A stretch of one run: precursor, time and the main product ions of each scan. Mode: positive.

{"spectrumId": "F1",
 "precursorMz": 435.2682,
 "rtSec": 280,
 "peak_list": [[435.269,100],[433.260,11],[241.241,8],[307.156,6],[390.170,6],[124.079,5],[211.082,5],[291.156,5],[333.205,5],[246.080,5]]}

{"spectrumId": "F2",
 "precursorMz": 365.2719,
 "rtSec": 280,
 "peak_list": [[167.066,100],[126.047,70],[363.179,70],[349.206,56],[363.214,56],[136.126,53],[363.252,51],[273.025,41],[363.292,40],[132.107,38]]}

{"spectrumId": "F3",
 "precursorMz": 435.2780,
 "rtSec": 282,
 "peak_list": [[433.271,100],[379.206,34],[162.109,33],[227.184,32],[193.096,31],[397.141,29],[419.275,28],[111.078,26],[125.094,26],[220.076,26]]}

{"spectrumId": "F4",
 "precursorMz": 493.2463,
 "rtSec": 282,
 "peak_list": [[491.297,100],[491.260,92],[249.114,90],[273.169,76],[383.106,44],[477.293,43],[127.111,42],[167.067,42],[181.080,38],[214.036,36]]}

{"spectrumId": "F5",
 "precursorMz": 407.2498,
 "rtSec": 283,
 "peak_list": [[405.239,100],[139.048,69],[405.269,59],[105.053,53],[215.133,47],[263.167,38],[155.143,37],[125.092,35],[224.216,31],[176.147,31]]}

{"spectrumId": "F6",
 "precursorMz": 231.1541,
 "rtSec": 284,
 "peak_list": [[135.114,100],[231.156,100],[93.069,64],[199.117,62],[212.238,61],[163.119,45],[177.085,36]]}

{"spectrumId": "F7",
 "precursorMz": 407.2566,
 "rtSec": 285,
 "peak_list": [[407.263,100],[405.200,25],[389.218,24],[384.281,21],[283.226,21],[405.141,21],[125.094,20],[278.136,19],[361.297,19],[307.091,18]]}

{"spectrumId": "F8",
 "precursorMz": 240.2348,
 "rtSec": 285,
 "peak_list": [[240.231,100],[149.119,11],[165.105,11],[221.136,11],[183.106,9],[161.134,8],[163.066,7],[177.109,6],[174.084,6],[183.176,6]]}

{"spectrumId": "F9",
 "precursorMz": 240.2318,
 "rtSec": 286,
 "peak_list": [[139.112,100],[181.124,74],[95.087,64],[163.071,64],[155.036,48],[205.122,48],[180.091,43],[139.068,17]]}

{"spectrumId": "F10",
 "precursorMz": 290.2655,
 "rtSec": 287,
 "peak_list": [[290.262,100],[242.251,17],[191.098,9],[153.016,8],[288.254,7],[288.284,7],[254.215,6],[255.212,6],[271.019,5],[169.066,5]]}

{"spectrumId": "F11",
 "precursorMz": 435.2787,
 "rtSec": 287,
 "peak_list": [[435.278,100],[433.253,40],[139.052,30],[279.223,7],[203.070,7],[351.266,6],[417.247,6],[251.140,5],[196.993,5],[237.107,5]]}

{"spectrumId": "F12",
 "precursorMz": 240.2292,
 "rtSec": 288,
 "peak_list": [[240.230,100],[221.150,27],[139.073,18],[117.065,16],[221.129,15],[167.102,12],[183.839,6]]}

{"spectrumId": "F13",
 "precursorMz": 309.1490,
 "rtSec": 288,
 "peak_list": [[161.060,100],[235.073,95],[162.065,92],[107.049,72],[133.059,55],[163.071,54],[249.129,50],[137.052,48],[267.099,47],[277.120,46]]}

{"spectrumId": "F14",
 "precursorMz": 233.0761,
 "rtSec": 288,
 "peak_list": [[233.075,100],[187.072,37],[125.093,34],[211.939,32],[113.963,29],[188.070,26],[189.096,22],[203.046,12],[172.977,9]]}

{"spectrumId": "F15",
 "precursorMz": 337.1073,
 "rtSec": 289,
 "peak_list": [[337.104,100],[297.109,10],[130.064,6],[123.068,5],[311.193,5],[142.097,4],[109.093,4],[335.140,4],[191.105,4],[335.225,4]]}

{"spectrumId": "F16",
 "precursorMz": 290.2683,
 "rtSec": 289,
 "peak_list": [[242.244,100],[233.083,33],[112.987,30],[123.079,29],[117.994,28],[272.267,27],[255.214,26],[223.111,25],[243.241,24],[190.962,23]]}

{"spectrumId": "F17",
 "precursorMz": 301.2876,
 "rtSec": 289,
 "peak_list": [[240.235,100],[301.286,70],[241.237,30],[102.117,20],[283.204,17],[81.033,14],[189.125,13],[97.060,12],[107.078,12],[155.063,11]]}

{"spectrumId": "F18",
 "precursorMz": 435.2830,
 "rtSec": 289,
 "peak_list": [[435.278,100],[433.258,20],[121.043,14],[138.064,13],[85.067,12],[283.095,9],[415.286,9],[156.073,9],[433.179,9],[125.093,8]]}

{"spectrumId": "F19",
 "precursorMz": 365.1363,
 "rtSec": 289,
 "peak_list": [[365.133,100],[356.216,12],[173.111,11],[263.163,11],[308.182,11],[350.282,11],[317.208,11],[133.102,10],[95.081,10],[309.148,9]]}

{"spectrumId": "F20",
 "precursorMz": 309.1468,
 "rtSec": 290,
 "peak_list": [[277.132,100],[307.186,100],[189.101,87],[162.052,83],[291.207,79],[160.091,75],[203.118,66],[235.047,62],[153.068,61],[188.084,60]]}

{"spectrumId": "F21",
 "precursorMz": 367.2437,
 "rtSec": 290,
 "peak_list": [[365.148,100],[365.106,67],[365.237,63],[188.127,57],[180.077,53],[319.167,48],[347.201,46],[157.100,44],[129.036,43],[189.126,43]]}

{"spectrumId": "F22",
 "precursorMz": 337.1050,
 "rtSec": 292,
 "peak_list": [[335.220,100],[335.166,8],[335.299,7],[85.098,5],[154.047,5],[317.201,4],[209.145,4],[229.056,4],[180.977,4],[277.124,4]]}

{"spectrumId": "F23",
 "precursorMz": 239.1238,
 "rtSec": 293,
 "peak_list": [[239.124,100],[95.089,6]]}

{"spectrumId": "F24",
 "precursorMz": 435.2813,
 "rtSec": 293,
 "peak_list": [[139.048,100],[433.243,83],[134.092,45],[217.075,40],[333.136,40],[398.258,34],[250.148,33],[252.967,33],[259.117,33],[311.151,32]]}

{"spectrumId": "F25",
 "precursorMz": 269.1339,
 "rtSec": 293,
 "peak_list": [[269.133,100],[110.105,18],[232.177,12],[267.146,11],[251.178,11],[251.241,11],[142.026,10],[209.112,10],[189.170,10],[233.225,7]]}

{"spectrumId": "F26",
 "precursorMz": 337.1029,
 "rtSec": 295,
 "peak_list": [[337.101,100],[335.222,10],[335.188,6],[142.930,5],[290.190,5],[115.079,4],[279.164,4],[331.226,4],[319.283,4],[265.127,4]]}

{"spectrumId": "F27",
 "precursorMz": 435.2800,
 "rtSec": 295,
 "peak_list": [[433.252,100],[208.051,41],[215.130,38],[345.114,37],[433.214,37],[93.073,33],[218.120,33],[417.306,31],[333.209,31],[387.268,29]]}

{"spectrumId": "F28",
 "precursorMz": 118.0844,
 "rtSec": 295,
 "peak_list": [[118.087,100],[101.095,11]]}

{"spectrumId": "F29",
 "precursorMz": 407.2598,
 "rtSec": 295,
 "peak_list": [[407.255,100],[389.246,29],[121.032,21],[405.190,19],[405.245,18],[390.261,18],[171.139,17],[247.154,16],[126.089,13],[252.940,13]]}

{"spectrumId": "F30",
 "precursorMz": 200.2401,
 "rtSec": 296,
 "peak_list": [[200.239,100],[174.114,10],[173.122,9],[181.164,7],[181.102,6]]}

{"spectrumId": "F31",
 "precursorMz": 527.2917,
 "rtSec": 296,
 "peak_list": [[125.086,100],[525.293,69],[329.201,48],[233.125,47],[167.053,47],[237.232,45],[489.296,45],[175.108,43],[265.114,39],[312.215,39]]}

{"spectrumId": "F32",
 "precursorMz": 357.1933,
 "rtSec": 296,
 "peak_list": [[254.241,100],[357.192,20],[255.241,17],[159.075,15],[341.223,10],[341.256,8],[179.025,7],[317.160,6],[97.100,6],[275.191,6]]}

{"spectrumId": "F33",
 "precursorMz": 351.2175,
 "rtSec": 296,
 "peak_list": [[348.989,100],[333.242,53],[349.198,49],[349.233,38],[224.150,33],[134.016,32],[205.122,30],[274.978,27],[171.153,26],[236.117,25]]}

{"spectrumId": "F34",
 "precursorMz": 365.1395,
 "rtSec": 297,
 "peak_list": [[365.138,100],[131.084,14],[363.235,14],[135.113,14],[341.172,13],[320.277,12],[133.079,11],[191.109,11],[163.074,10],[102.061,10]]}

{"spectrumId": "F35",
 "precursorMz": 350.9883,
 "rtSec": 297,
 "peak_list": [[350.993,100],[348.987,84],[349.185,58],[272.979,34],[327.173,30],[99.079,29],[211.144,23],[328.156,23],[135.127,22],[230.992,22]]}

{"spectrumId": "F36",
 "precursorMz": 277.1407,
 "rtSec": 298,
 "peak_list": [[253.051,100],[178.082,85],[228.045,80],[259.203,80],[155.088,73],[232.096,63],[231.000,60],[233.128,55],[219.153,51]]}

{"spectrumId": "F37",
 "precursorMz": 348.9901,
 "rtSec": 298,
 "peak_list": [[347.218,100],[313.250,93],[272.978,72],[347.164,69],[269.105,64],[131.065,63],[233.121,60],[183.098,55],[147.104,54],[291.207,54]]}

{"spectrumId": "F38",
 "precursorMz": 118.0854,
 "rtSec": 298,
 "peak_list": [[118.083,100],[117.978,26]]}

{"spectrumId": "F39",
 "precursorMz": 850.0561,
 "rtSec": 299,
 "peak_list": [[808.002,100],[850.056,40],[808.998,12],[809.076,9],[675.992,8],[339.964,8],[451.969,8],[245.947,7],[583.974,6],[543.967,6]]}

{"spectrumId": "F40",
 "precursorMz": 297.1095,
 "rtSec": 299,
 "peak_list": [[297.114,100],[142.934,21],[257.246,20],[278.217,17],[279.229,16],[171.101,13],[163.100,12],[295.215,12],[137.130,11],[280.231,11]]}

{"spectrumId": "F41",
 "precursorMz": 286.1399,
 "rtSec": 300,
 "peak_list": [[286.141,100],[201.053,52],[202.054,13],[240.224,7],[137.132,5],[143.041,5],[165.134,4],[145.063,4],[209.144,4],[269.256,4]]}

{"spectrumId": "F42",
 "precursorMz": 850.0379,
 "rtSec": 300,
 "peak_list": [[808.004,100],[850.047,29],[809.004,24],[675.974,11],[319.936,10],[655.989,7],[543.966,7],[247.935,6],[581.977,6],[523.948,5]]}

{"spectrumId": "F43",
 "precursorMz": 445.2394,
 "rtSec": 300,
 "peak_list": [[443.331,100],[275.208,97],[114.066,92],[317.176,89],[150.138,88],[154.086,88],[290.193,85],[131.079,82],[325.241,81],[237.216,79]]}

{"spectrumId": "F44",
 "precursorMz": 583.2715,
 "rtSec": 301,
 "peak_list": [[171.134,100],[309.177,16],[581.285,13],[182.123,12],[369.144,12],[382.239,11],[562.367,11],[172.156,11],[232.163,11],[99.047,11]]}

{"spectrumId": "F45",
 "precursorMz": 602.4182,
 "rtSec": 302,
 "peak_list": [[171.137,100],[602.409,56],[172.139,26],[585.364,26],[599.360,21],[127.114,16],[583.368,16],[239.135,15],[208.103,15],[227.133,15]]}

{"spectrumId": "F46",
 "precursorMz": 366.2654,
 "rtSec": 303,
 "peak_list": [[348.258,100],[157.076,30],[349.254,29],[156.073,27],[110.066,22],[350.234,19],[225.135,14],[107.091,14],[143.113,14],[210.122,14]]}

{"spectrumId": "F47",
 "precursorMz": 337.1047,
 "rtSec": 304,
 "peak_list": [[337.101,100],[335.201,31],[271.245,14],[109.119,12],[176.035,11],[251.107,10],[201.154,10],[252.160,10],[126.100,8],[335.287,8]]}

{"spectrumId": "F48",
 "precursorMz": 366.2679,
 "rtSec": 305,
 "peak_list": [[102.053,100],[85.098,89],[261.258,85],[156.076,79],[143.110,76],[267.148,76],[348.261,71],[337.204,70],[197.123,68],[222.153,64]]}

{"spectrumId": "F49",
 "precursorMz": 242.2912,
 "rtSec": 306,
 "peak_list": [[223.208,100],[195.139,98],[167.152,91],[95.083,90],[183.096,68],[188.149,62],[130.150,57],[159.069,57],[123.124,45],[169.120,39]]}

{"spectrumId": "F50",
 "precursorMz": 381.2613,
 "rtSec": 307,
 "peak_list": [[381.259,100],[379.222,19],[293.207,14],[140.030,13],[224.056,11],[329.230,11],[319.243,10],[153.082,9],[224.199,9],[214.017,8]]}

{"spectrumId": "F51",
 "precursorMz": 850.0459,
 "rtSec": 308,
 "peak_list": [[808.007,100],[850.050,25],[809.000,17],[675.992,15],[319.930,14],[829.507,9],[288.176,8],[237.966,8],[299.933,8],[328.972,8]]}

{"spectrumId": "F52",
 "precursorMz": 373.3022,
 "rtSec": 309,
 "peak_list": [[254.241,100],[373.298,61],[255.253,15],[355.256,7],[326.174,6],[177.128,6],[228.030,5],[85.037,5],[254.794,5],[255.113,5]]}

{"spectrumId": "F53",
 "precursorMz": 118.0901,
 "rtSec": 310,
 "peak_list": [[118.087,100],[106.022,18]]}

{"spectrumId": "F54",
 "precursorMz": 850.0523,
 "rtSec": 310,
 "peak_list": [[807.993,100],[850.046,44],[299.928,16],[675.974,14],[810.011,14],[677.982,11],[245.941,11],[694.006,10],[543.969,10],[433.266,10]]}

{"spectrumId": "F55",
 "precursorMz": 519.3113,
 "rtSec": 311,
 "peak_list": [[287.178,100],[331.189,100],[415.235,86],[215.126,83],[201.112,78],[111.045,65],[517.308,63],[502.303,62],[251.119,57],[281.162,53]]}

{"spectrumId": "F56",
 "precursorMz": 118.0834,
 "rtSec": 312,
 "peak_list": [[118.082,100]]}

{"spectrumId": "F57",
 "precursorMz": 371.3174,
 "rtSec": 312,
 "peak_list": [[268.270,100],[269.274,17]]}

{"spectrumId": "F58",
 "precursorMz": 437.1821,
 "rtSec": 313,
 "peak_list": [[435.253,100],[197.132,58],[195.106,57],[127.106,51],[181.070,49],[171.098,44],[161.143,33],[110.104,30],[121.042,30],[279.241,30]]}

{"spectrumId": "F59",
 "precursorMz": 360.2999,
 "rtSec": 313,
 "peak_list": [[360.299,100],[358.285,45],[268.256,34],[93.067,30],[341.272,21],[342.300,19],[172.107,19],[255.239,19],[169.082,18],[315.228,18]]}

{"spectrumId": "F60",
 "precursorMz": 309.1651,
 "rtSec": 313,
 "peak_list": [[183.169,100],[189.157,33],[184.171,32],[109.094,30],[93.067,25],[96.088,23],[285.078,20],[99.043,19],[255.178,18],[177.159,17]]}

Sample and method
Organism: Homo sapiens
MS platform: maXis
Preparation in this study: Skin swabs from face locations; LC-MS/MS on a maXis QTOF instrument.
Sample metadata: time: end of washout, week 4; treatment: no cleanser (washout, water only); material: facial skin swab
Dataset: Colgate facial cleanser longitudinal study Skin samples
